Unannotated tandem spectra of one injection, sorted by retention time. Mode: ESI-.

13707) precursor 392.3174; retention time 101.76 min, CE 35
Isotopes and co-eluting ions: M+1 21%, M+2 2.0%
130.051 100
348.428 17
374.412 6
373.347 5

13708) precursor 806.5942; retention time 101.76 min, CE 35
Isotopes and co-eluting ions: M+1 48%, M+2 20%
770.587 100
788.094 6

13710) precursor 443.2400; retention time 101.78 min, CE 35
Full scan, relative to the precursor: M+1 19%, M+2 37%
387.350 100
389.470 39
375.228 36
425.395 27
399.382 17
424.301 14
398.297 12
370.974 8
354.739 8
381.324 7
335.104 7
401.305 6
397.270 5
355.361 4
257.317 4
241.231 4
296.125 4
368.197 3

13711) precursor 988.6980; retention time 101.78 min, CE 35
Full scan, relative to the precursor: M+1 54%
969.940 100
970.999 53
916.073 51
865.574 37
913.294 29
563.981 26
949.461 20
942.233 19
917.728 18
754.951 18
663.964 18
871.923 18
968.043 17
354.678 17
899.954 16
950.835 15
733.838 13
415.382 11

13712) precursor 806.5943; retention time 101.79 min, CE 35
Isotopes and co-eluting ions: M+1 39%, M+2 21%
770.574 100
787.790 7
761.881 4
608.361 3

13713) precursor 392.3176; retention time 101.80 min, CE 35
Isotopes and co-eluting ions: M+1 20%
130.041 100
348.423 14
374.405 5

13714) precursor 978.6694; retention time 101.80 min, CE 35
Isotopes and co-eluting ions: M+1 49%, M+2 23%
942.580 100
762.589 4

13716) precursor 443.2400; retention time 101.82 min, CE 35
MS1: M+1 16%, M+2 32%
387.393 100
407.377 40
371.202 39
399.327 28
389.395 28
375.295 26
353.297 22
398.476 19
303.255 14
383.418 12
337.320 11
394.425 9
335.360 8
204.167 6
129.996 6
255.266 6
381.223 5
283.289 5

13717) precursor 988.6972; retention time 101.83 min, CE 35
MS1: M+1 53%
969.987 100
943.944 77
902.067 49
929.003 42
973.382 30
918.555 28
952.574 20
930.549 18
443.273 18
944.868 15
397.045 14
868.889 12
308.047 11
809.113 10
971.323 10
568.295 10
942.165 9
418.968 8

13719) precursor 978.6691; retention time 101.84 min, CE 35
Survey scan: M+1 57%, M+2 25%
942.655 100
780.619 6
762.521 6

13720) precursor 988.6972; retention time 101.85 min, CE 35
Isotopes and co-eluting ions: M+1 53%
970.902 100
929.803 56
971.528 55
972.327 55
927.465 50
815.898 43
946.005 32
340.162 30
955.767 27
603.367 27
908.487 25
379.349 22
945.127 16
771.586 16
845.952 14
917.227 14
629.776 13
704.913 12

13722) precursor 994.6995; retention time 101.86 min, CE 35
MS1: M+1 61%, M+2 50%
958.576 100
796.617 4

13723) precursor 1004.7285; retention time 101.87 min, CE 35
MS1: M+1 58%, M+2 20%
969.628 100
986.469 22
978.245 20
972.810 17
744.263 16
645.650 15
987.506 13
843.469 9
857.746 8
988.107 8
745.722 7
781.654 6
750.697 6
662.913 5
925.892 5
945.177 5
807.617 5
542.133 5

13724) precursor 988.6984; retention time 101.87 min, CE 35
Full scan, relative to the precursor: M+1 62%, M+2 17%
969.943 100
970.803 97
928.011 84
887.280 73
952.707 63
730.746 49
899.547 43
925.909 41
958.058 38
773.617 36
696.725 35
729.783 35
637.932 33
950.251 30
694.453 30
943.740 29
416.472 28
926.850 28

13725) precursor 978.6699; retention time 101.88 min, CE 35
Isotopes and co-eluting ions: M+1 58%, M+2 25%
942.627 100
762.544 4
618.928 3

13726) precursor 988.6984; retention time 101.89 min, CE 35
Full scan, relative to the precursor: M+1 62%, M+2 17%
930.408 100
971.784 83
773.414 52
900.582 48
925.350 34
943.770 33
928.194 31
858.969 30
880.952 29
463.501 23
666.089 22
613.124 21
501.461 20
769.536 19
827.956 19
953.344 19
960.090 18
760.732 18

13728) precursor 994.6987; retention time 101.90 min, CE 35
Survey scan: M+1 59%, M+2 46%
958.557 100
796.699 3
778.557 3

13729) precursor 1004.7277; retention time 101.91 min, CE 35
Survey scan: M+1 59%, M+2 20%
969.507 100
985.749 31
987.060 25
551.466 9
644.109 9
946.795 8
891.747 7
874.844 7
789.121 6
876.202 6
377.439 6
807.458 5
471.495 4
945.005 4
793.728 3

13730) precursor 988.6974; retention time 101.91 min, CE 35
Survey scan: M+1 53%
970.820 100
971.720 64
881.188 56
884.977 46
929.170 45
953.717 44
945.891 34
943.913 32
930.138 30
736.658 29
927.841 28
931.154 23
972.462 22
511.255 20
962.398 16
916.079 14
443.425 14
701.409 13

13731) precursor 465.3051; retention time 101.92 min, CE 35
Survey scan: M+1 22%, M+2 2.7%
447.270 100
449.324 29
448.283 25
450.385 11
421.387 8
210.950 6

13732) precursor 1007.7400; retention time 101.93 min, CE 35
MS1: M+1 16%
971.613 100
969.567 96
988.809 64
986.812 40
989.915 38
789.897 34
807.652 30
675.322 23
728.384 18
905.754 15
762.155 14
707.469 13
677.340 11
883.734 11
309.313 11
900.883 11
487.099 10
631.391 10

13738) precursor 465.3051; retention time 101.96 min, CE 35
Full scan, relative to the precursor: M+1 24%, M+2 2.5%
447.359 100
448.361 40
449.380 34
446.424 11
450.321 9
211.068 4

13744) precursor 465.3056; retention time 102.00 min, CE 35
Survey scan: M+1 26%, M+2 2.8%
447.222 100
448.391 48
449.331 38
450.315 11
421.417 6
403.486 6
209.154 4
420.188 3

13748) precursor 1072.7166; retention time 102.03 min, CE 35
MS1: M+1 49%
1054.075 100
958.328 87
1028.201 31
983.338 20
820.203 17
733.897 15
1026.143 13

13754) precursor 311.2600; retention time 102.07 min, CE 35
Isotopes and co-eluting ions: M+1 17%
182.920 100
183.913 22
197.008 15
293.343 14
169.971 8
267.241 5
247.245 5
198.173 5
249.297 4
240.193 4
211.966 3

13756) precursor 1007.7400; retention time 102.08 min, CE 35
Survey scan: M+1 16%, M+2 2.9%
969.479 100
971.184 96
971.933 57
721.289 39
953.609 27
989.479 20
988.660 17
802.278 17
947.627 15
907.856 14
804.094 10
337.139 8
973.887 8
876.870 6

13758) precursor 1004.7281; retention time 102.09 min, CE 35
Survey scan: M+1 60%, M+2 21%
968.375 100
987.013 21
945.032 6
947.002 6
620.686 5
436.082 4
913.921 4
849.207 3

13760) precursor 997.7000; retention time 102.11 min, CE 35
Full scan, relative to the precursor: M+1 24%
958.671 100
960.647 59
959.644 27
961.622 7

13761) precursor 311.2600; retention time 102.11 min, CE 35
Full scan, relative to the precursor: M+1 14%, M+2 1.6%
182.954 100
197.046 16
184.022 13
293.105 13
198.027 7
247.277 5
265.207 4

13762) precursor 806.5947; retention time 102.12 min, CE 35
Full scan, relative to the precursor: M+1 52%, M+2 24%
770.547 100
771.684 21

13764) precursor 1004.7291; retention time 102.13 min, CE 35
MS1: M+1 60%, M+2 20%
968.714 100
973.013 31
788.555 22
960.997 13
703.497 12
855.534 6
944.859 6
912.444 6
942.165 6
820.916 5
740.873 4
523.793 3

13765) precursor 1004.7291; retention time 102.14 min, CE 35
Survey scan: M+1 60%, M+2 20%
968.532 100
970.670 92
986.025 57
988.547 27
647.536 26
514.419 18
976.798 13
962.825 11
644.069 10
837.287 10
850.495 10
948.951 9
989.162 8
946.110 8
806.883 8
494.913 7
925.747 7
378.900 7

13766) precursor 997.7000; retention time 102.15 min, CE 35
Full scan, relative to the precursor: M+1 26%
958.705 100
960.646 53
959.722 32
961.662 7

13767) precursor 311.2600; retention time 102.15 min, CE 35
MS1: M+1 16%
182.990 100
197.010 14
184.017 13
293.290 11
198.025 7
247.208 6
267.287 6
265.314 5
239.171 4
170.120 4
240.148 3

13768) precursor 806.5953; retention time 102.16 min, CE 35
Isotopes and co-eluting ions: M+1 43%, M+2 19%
770.549 100
771.642 28
590.753 3

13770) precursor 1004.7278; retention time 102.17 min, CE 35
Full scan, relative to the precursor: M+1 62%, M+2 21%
968.624 100
970.530 96
988.525 28
986.140 19
901.905 18
920.820 17
494.446 11
857.533 9
558.511 8
944.588 7
644.340 6
826.619 6
592.026 5
989.392 4
890.815 4
872.972 4
835.887 4
678.685 4

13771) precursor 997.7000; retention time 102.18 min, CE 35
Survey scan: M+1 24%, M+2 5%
958.639 100
960.682 50
959.804 40
961.651 8
796.624 3

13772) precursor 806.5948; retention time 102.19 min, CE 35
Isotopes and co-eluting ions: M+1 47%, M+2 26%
770.555 100

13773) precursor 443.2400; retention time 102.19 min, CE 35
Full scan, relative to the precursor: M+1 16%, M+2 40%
387.410 100
425.483 50
407.218 40
424.465 32
399.313 28
389.388 23
353.307 18
371.418 13
409.469 12
386.036 9
427.225 7
369.351 7
405.163 6
255.223 6
171.186 6
189.009 6
323.334 6
415.357 6

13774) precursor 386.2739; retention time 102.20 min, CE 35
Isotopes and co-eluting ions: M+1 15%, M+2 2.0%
338.337 100
148.021 22
294.305 20
371.312 10
280.347 4

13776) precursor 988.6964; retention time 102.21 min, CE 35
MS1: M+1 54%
928.160 100
646.670 62
969.962 61
970.900 59
900.701 55
931.226 38
925.721 35
886.063 35
803.971 29
967.963 27
786.175 23
355.670 22
951.730 21
761.717 21
726.861 21
931.850 20
840.948 20
340.253 18

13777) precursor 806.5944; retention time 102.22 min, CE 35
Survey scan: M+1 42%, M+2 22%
770.542 100
787.936 7
788.857 4
590.643 4

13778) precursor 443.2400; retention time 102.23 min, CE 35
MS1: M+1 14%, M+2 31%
387.443 100
424.500 47
407.404 43
399.369 32
425.458 23
389.423 21
409.293 19
405.071 18
415.481 15
382.807 12
347.400 12
371.324 11
410.127 11
353.190 11
413.356 8
179.012 7
309.196 7
327.391 6

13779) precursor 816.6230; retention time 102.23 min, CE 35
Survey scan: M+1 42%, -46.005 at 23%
773.152 100
779.042 36
773.863 35
662.561 34
799.067 32
411.452 29
759.513 29
525.430 27
465.272 26
754.173 25
780.633 25
754.936 24
394.333 24
762.534 23
771.826 21
709.536 21
633.861 21
539.425 21

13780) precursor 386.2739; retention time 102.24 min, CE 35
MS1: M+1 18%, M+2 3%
338.298 100
294.286 16
147.999 16
371.348 13
342.369 3

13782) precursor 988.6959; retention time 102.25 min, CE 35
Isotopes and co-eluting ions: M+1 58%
971.072 100
969.952 35
952.262 34
942.109 20
826.549 19
943.728 16
945.036 14
928.059 14
803.684 13
949.843 12
731.064 11
506.381 10
874.897 10
920.182 9
732.337 8
677.039 7
850.098 6
420.053 6

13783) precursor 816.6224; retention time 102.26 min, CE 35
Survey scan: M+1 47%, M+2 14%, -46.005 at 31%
471.275 100
797.801 82
747.682 61
538.342 57
465.409 50
771.934 49
761.684 47
503.510 46
787.671 45
755.974 40
760.891 39
736.682 38
772.990 33
729.834 33
773.626 27
759.032 25
756.591 18
798.897 17

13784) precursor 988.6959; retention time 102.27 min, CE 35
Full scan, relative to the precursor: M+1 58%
972.028 100
883.390 87
803.892 66
704.515 53
944.961 52
971.053 52
832.854 45
925.659 39
394.362 38
931.304 38
817.091 34
842.847 34
881.033 32
900.822 32
617.479 30
665.699 28
531.245 27
858.959 27

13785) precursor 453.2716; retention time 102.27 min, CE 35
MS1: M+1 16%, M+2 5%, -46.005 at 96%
407.340 100
435.293 5
164.079 3

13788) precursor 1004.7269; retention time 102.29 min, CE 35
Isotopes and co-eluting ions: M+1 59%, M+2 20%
969.645 100
987.886 23
986.004 18
958.857 14
314.344 13
726.676 12
987.026 12
924.701 11
966.452 10
434.472 10
929.838 9
968.464 9
943.839 8
947.542 7
674.635 7
681.480 7
912.992 6
885.910 5

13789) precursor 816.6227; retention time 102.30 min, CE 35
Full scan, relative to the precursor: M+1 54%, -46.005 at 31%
798.913 100
479.290 84
772.770 67
780.802 54
812.720 54
567.411 43
552.425 34
702.560 33
394.411 33
732.218 32
736.209 31
651.971 31
690.417 30
739.230 27
772.062 25
525.279 22
698.415 20
701.615 20

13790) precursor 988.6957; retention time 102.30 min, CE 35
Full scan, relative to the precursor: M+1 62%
925.996 100
928.925 96
725.213 57
826.594 54
969.939 52
929.856 42
637.004 33
842.666 29
664.898 26
914.162 25
901.706 23
689.024 22
811.964 17
970.543 16
875.755 15
789.037 15
589.734 14
861.234 14

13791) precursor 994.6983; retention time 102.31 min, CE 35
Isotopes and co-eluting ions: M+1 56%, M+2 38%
958.616 100
796.592 3
778.636 3

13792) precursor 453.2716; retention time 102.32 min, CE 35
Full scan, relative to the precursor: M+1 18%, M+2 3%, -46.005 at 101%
407.342 100
164.051 31
435.477 21
147.006 5
406.270 4

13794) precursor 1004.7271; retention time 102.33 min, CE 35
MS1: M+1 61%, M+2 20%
969.581 100
987.907 62
968.553 43
986.094 33
383.381 28
725.927 25
701.626 18
929.865 18
297.190 16
828.816 16
859.880 15
902.141 15
958.535 15
960.890 14
823.991 13
677.445 12
857.084 11
647.929 11

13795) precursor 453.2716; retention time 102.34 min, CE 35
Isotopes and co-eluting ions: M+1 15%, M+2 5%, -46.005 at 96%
407.327 100
435.242 5

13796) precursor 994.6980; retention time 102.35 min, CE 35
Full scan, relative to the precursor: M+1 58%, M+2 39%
958.614 100
796.721 3

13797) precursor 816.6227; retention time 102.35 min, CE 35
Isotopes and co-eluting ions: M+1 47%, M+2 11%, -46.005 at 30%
799.835 100
773.489 53
798.974 41
771.764 32
774.129 29
655.453 25
630.007 20
743.786 18
673.904 17
770.768 17
760.648 17
788.013 15
534.668 13
731.686 12
603.341 11
755.729 10
536.549 10
245.236 9

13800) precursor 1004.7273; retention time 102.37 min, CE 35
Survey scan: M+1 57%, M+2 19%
968.865 100
969.717 83
987.123 43
773.940 28
925.784 24
958.627 22
748.350 21
858.903 17
904.008 15
976.038 15
807.602 13
755.733 13
957.063 12
963.038 11
679.279 11
947.737 10
595.925 10
985.990 8

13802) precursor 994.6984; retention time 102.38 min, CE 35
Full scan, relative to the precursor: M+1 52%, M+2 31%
958.665 100
796.625 4

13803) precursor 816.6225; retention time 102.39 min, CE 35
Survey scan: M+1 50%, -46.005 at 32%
799.838 100
773.814 55
771.841 49
719.830 26
798.947 22
759.660 18
737.569 17
781.744 17
579.260 14
615.748 11
563.306 11
778.685 10
741.980 10
770.609 10
485.381 9
701.883 9
755.366 9
436.223 8

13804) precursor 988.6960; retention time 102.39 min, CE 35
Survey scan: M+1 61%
561.673 100
891.025 80
970.957 80
900.523 77
971.841 75
929.676 68
942.760 59
944.155 57
928.027 42
801.453 39
664.756 37
926.023 37
671.501 36
407.482 35
899.802 34
663.750 33
952.092 33
759.771 30

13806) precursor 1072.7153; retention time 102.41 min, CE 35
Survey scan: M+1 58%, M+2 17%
819.606 100
1057.772 88
1028.763 28
1025.859 24
805.972 22
1012.800 22
770.780 22
1053.781 17
748.994 17
986.089 13
777.639 12
983.940 12
790.288 11
822.115 9
698.658 9
792.254 8
742.300 8
1027.799 8

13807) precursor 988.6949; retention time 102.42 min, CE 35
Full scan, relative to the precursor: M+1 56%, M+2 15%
970.061 100
960.201 93
732.340 79
801.820 76
945.932 62
972.177 51
971.191 50
815.642 45
944.649 42
905.463 41
797.029 40
503.472 39
369.409 37
549.568 36
885.742 36
481.108 35
771.793 33
898.659 32

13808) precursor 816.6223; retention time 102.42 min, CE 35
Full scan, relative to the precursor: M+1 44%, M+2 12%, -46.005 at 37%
799.703 100
755.805 61
773.179 41
773.890 26
759.884 22
717.396 22
771.841 19
798.966 17
655.003 16
737.237 16
575.526 14
633.891 13
393.981 12
381.445 12
556.416 9
775.746 9
800.590 9
719.785 9

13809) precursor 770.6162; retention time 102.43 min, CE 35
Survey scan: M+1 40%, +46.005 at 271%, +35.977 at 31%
590.680 100
608.722 53
355.414 15
702.770 4
572.528 4

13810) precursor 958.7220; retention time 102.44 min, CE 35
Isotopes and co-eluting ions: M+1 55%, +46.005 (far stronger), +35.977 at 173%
634.629 100
796.555 84
778.565 45
367.415 7
378.424 6
598.833 6
940.471 4
616.732 4
586.680 3
604.716 3
742.660 3

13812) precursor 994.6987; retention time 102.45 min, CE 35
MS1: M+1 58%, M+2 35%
958.644 100
959.629 23

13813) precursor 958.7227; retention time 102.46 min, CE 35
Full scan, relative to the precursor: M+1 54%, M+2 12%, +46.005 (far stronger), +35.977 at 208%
634.651 100
796.589 84
778.522 47
598.753 4
646.788 4
462.483 4
352.690 3
616.750 3

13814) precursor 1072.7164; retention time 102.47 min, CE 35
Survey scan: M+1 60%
1026.857 100
771.422 59
965.896 50
818.163 47
822.740 40
1054.017 33
1028.288 24
1054.768 23
968.329 23
743.312 20
820.784 18
763.856 17
416.471 17
956.907 16
821.720 15
819.833 12
1011.999 10
745.665 9

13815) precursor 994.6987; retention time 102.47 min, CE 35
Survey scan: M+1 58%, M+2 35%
959.608 100
958.652 38
960.585 24

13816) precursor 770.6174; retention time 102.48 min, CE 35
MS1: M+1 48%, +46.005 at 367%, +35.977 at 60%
590.663 100
608.590 42
355.397 8
408.478 3

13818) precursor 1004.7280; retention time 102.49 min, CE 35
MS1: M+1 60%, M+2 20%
968.858 100
987.273 24
942.608 19
950.444 13
522.645 9
697.210 9
959.606 6
761.783 6

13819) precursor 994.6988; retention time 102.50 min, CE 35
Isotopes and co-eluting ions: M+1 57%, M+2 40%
958.609 100
959.690 31

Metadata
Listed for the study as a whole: food metagenome, blank sample
Acquired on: LTQ-FT (Thermo Fisher Scientific)
This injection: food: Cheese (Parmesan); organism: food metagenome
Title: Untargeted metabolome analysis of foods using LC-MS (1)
